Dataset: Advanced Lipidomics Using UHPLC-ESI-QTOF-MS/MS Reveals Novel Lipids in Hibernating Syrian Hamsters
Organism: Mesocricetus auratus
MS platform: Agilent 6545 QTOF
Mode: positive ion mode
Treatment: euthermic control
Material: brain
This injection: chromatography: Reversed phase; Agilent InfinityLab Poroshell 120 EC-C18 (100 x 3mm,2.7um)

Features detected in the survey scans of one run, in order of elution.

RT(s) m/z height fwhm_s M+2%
726 683.595 1.1e3 8 -
727 801.680 4.4e3 7 -
727 827.699 4.2e3 5 -
727 690.606 4.1e3 4 -
727 599.461 3.3e3 32 -
727 867.734 2.6e3 11 -
727 756.623 2.1e3 6 -
727 769.665 2.0e3 17 -
727 770.640 2.0e3 7 -
727 846.621 1.9e3 35 -
727 900.566 1.5e3 4 -
727 665.619 1.1e3 23 -
727 682.620 1.0e3 7 -
728 613.476 3.6e3 29 -
728 948.671 3.4e3 4 -
728 884.573 3.1e3 5 -
728 553.530 3.0e3 70 -
728 937.739 2.9e3 4 -
728 873.657 1.9e3 5 -
728 893.753 1.8e3 12 -
728 910.589 1.8e3 4 -
728 863.707 1.6e3 14 -
728 832.680 1.6e3 6 -
728 653.549 1.5e3 11 -
728 870.684 9.4e2 5 -
728 939.754 9.0e2 6 -
729 674.605 2.5e3 6 -
729 763.554 2.1e3 7 -
729 833.615 1.2e3 11 -
729 651.533 1.2e3 8 -
730 822.679 5.3e3 7 -
730 800.655 5.1e3 6 -
730 614.483 3.9e3 414 -
730 856.680 3.8e3 8 -
730 635.501 2.7e3 3 -
730 579.537 2.7e3 7 -
730 163.968 2.4e3 100 -
730 826.691 2.1e3 11 -
730 627.532 2.1e3 6 -
730 538.398 1.9e3 20 -
730 980.849 1.6e3 12 -
730 750.406 1.3e3 16 -
730 628.548 1.2e3 18 -
730 767.433 1.1e3 24 -
731 605.550 4.6e3 4 -
731 860.700 4.0e3 4 -
731 859.712 1.9e3 9 -
731 681.615 1.6e3 7 -
731 896.766 1.4e3 5 -
731 631.566 1.3e3 13 -
731 196.181 1.2e3 299 -
731 632.579 9.5e2 10 -
732 794.686 5.2e3 4 -
732 551.541 2.5e3 15 -
732 671.558 2.4e3 5 -
732 599.574 2.3e3 4 -
732 598.577 1.9e3 4 -
732 783.680 1.1e3 20 -
732 616.584 1.0e3 4 -
732 873.641 9.4e2 18 -
733 622.612 3.9e3 4 -
733 603.532 3.3e3 5 -
733 644.595 2.6e3 4 -
733 600.560 1.1e3 4 -
733 868.603 1.0e3 30 -
733 419.315 1.0e3 52 -
733 428.375 1.0e3 13 -
733 538.534 8.0e2 5 -
734 776.653 2.9e3 6 -
734 934.693 2.9e3 4 -
734 846.698 1.7e3 4 -
734 824.650 1.5e3 6 -
734 797.696 1.4e3 25 -
734 669.579 9.6e2 15 -
734 767.685 7.5e2 5 -
735 821.646 5.0e3 4 -
735 697.610 4.4e3 6 -
735 888.760 4.1e3 4 -
735 790.676 4.0e3 4 -
735 842.710 3.8e3 4 -
735 656.583 3.4e3 8 -
735 824.706 3.1e3 7 -
735 857.719 2.9e3 4 -
735 810.709 1.7e3 28 -
735 872.636 1.6e3 16 -
735 653.637 1.3e3 6 -
735 129.110 8.4e2 10 -
735 158.154 8.0e2 12 -
736 772.621 4.2e3 5 -
736 798.641 4.1e3 4 -
736 841.718 1.7e3 10 -
736 820.617 1.7e3 4 -
736 568.562 1.7e3 19 -
736 128.126 1.5e3 7 -
736 794.603 1.2e3 4 -
736 861.728 1.2e3 17 -
736 1087.796 1.1e3 10 -
736 954.792 1.1e3 6 -
736 607.612 1.1e3 32 -
736 895.767 8.6e2 19 -
